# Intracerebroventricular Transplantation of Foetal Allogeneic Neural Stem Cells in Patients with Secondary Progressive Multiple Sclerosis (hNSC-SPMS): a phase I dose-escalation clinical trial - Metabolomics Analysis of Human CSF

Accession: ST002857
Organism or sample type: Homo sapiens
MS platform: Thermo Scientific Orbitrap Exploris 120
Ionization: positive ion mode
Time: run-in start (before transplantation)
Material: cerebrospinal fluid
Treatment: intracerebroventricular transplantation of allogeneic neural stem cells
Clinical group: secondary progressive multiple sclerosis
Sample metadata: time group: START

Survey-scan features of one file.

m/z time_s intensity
667.1770 231 2.7e5
83.0605 231 2.1e5
297.0367 231 2.0e5
117.0265 231 1.7e5
221.9939 231 1.1e5
520.1391 232 5.3e5
125.9643 232 2.6e5
203.0810 232 2.3e5
191.0012 232 1.8e5
83.5360 232 1.6e5
133.0330 232 1.3e5
594.1584 232 2.7e5
259.0286 232 2.5e5
193.9890 232 2.4e5
127.9722 232 1.8e5
114.0215 232 1.8e5
115.5221 232 1.5e5
595.1376 232 1.2e5
138.9802 232 1.2e5
745.1545 232 1.0e5
165.9941 232 1.2e5
181.9958 233 3.4e5
954.8331 233 1.7e5
137.9642 233 8.6e4
173.0301 233 5.3e5
743.1507 233 3.8e5
955.1911 233 3.8e5
213.9829 233 1.5e5
611.1687 233 1.1e5
174.9534 233 4.6e5
834.9813 233 3.3e5
955.4054 233 1.9e5
247.4678 233 1.8e5
318.8867 233 3.4e5
131.9299 234 1.7e5
890.3141 234 1.6e5
180.9506 234 9.6e4
890.5132 234 3.2e5
890.5798 234 3.0e5
954.9770 234 2.3e5
834.7944 234 2.2e5
835.0442 234 2.0e5
953.8337 234 1.9e5
891.3134 234 1.8e5
737.6195 234 1.5e5
199.0294 234 1.5e5
170.9611 234 1.3e5
955.3348 234 3.9e5
834.9190 234 2.4e5
891.7819 234 2.3e5
891.7128 234 2.2e5
835.7316 234 1.2e5
636.1485 234 9.8e4
890.3805 234 3.0e5
838.8493 234 1.2e5
150.0142 235 3.3e5
835.7944 235 2.6e5
181.9959 235 1.8e5
835.8570 235 1.7e5
241.8839 235 1.2e5
164.9814 235 1.2e5
190.0714 235 9.6e4
890.7811 235 8.2e4
891.8466 235 2.5e5
836.0437 235 2.4e5
890.6464 235 2.2e5
835.6679 235 2.1e5
786.8074 235 2.0e5
954.0497 235 1.9e5
891.9137 235 1.2e5
94.5469 235 1.1e5
953.9785 235 2.2e5
955.1203 235 2.2e5
110.5416 235 1.0e5
955.0484 235 2.0e5
890.7127 235 1.3e5
669.1752 235 8.9e4
834.8570 236 2.4e5
786.7466 236 2.3e5
237.2214 236 5.8e4
785.9833 236 1.3e5
112.5196 236 3.4e5
282.9104 236 2.4e5
786.9235 236 1.4e5
611.1686 236 9.4e4
143.9969 236 6.4e4
556.1727 237 1.7e5
787.1002 237 1.3e5
610.1845 237 6.6e4
891.3788 237 2.1e5
835.9803 237 1.7e5
890.4473 237 1.5e5
834.6637 237 1.2e5
501.0868 237 6.4e4
119.5161 237 6.0e4
835.9189 237 2.4e5
786.6297 237 1.4e5
786.9830 237 1.2e5
890.5806 237 2.4e5
955.1889 237 1.3e5
